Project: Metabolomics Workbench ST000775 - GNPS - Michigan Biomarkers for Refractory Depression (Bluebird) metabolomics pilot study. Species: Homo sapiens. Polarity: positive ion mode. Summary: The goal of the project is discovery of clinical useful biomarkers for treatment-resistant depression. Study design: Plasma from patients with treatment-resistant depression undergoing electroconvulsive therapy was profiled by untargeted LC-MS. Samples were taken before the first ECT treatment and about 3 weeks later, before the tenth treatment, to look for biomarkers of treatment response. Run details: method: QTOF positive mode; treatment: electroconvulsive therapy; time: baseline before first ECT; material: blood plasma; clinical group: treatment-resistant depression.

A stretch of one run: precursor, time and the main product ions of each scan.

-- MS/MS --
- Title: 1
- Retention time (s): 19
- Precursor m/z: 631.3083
155.0627; 646
173.0726; 672
217.0956; 999
261.1214; 145
316.1375; 112
345.1389; 220
389.1619; 414
433.1866; 995
477.2120; 295
549.7469; 113
561.2249; 143
605.2397; 114
605.2642; 207
622.7693; 155

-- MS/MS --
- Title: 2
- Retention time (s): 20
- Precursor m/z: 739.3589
155.0699; 212
173.0798; 207
217.1067; 369
345.1532; 120
389.1795; 209
424.2042; 58
433.2057; 406
477.2311; 93
561.2542; 86
605.2797; 117
649.3062; 283
693.3288; 144
721.8409; 76
739.3603; 999

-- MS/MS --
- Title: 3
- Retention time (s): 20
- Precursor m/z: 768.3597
155.0704; 345
173.0820; 284
217.1069; 340
261.1370; 127
345.1505; 107
389.1851; 278
433.2062; 401
605.2700; 271
649.2882; 122
694.3238; 144
733.3104; 119
755.3353; 150
762.3741; 174
768.3663; 999

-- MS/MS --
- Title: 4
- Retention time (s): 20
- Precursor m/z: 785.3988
155.0704; 177
173.0803; 136
217.1060; 229
261.1368; 87
316.1520; 55
345.1591; 52
389.1754; 122
433.2057; 323
477.2332; 92
605.2722; 50
649.3066; 122
767.8788; 75
768.3171; 71
785.3953; 999

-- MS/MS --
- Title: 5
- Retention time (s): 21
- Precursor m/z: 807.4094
155.0691; 213
173.0797; 159
217.1062; 261
261.1316; 93
389.1802; 158
433.2042; 398
434.2087; 77
477.2326; 142
605.2782; 94
649.3049; 173
693.3327; 110
789.9034; 68
790.3423; 94
807.4112; 999

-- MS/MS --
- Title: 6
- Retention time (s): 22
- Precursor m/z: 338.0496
71.0385; 258
88.0638; 250
90.0611; 74
98.9832; 141
105.0914; 138
144.1013; 77
177.0427; 885
179.0387; 999
215.1261; 128
230.0430; 70
232.0500; 84
285.0441; 155
320.9209; 395
321.1515; 99

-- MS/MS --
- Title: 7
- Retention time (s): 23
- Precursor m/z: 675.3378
112.8956; 438
155.0693; 368
173.0803; 374
217.1064; 393
292.8735; 385
294.8767; 325
389.1799; 466
433.2047; 745
472.5721; 311
495.1813; 318
577.2258; 999
615.1463; 436
649.2956; 382
666.7806; 340

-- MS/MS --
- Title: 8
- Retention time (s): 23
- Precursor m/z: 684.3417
112.8956; 166
136.9405; 92
155.0695; 95
217.1087; 144
270.8326; 133
292.8743; 338
294.8718; 177
332.8875; 137
433.2058; 397
488.8321; 228
586.7938; 123
586.8213; 105
649.3047; 298
684.3369; 999

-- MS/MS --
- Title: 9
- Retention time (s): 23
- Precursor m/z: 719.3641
112.8941; 362
136.9426; 324
234.9156; 197
268.8328; 323
270.8242; 194
276.8970; 248
292.8741; 999
308.8541; 255
332.8923; 216
472.8662; 234
522.7374; 282
538.8884; 287
621.2069; 201
659.1994; 193

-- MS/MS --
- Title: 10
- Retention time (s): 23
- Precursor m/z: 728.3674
112.8940; 326
270.8308; 322
292.8758; 752
294.8741; 804
316.9219; 283
450.7966; 300
450.8188; 428
532.6379; 274
532.8141; 448
548.7866; 999
630.7904; 507
679.2725; 296
693.3404; 515
728.3595; 967

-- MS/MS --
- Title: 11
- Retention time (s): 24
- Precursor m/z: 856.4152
234.9146; 457
292.8750; 684
308.8473; 653
316.9219; 658
332.8913; 497
464.7857; 671
480.9228; 547
496.9106; 438
562.7553; 999
578.9034; 791
660.7204; 460
660.9080; 544
758.7064; 483
758.8820; 527

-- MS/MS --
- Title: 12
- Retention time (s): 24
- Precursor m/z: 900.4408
270.8306; 202
292.8734; 425
308.8484; 189
433.2102; 265
524.7407; 312
540.7123; 264
548.7831; 198
556.6870; 186
622.7169; 338
649.3016; 253
704.7265; 275
802.6986; 563
865.4009; 371
900.4323; 999
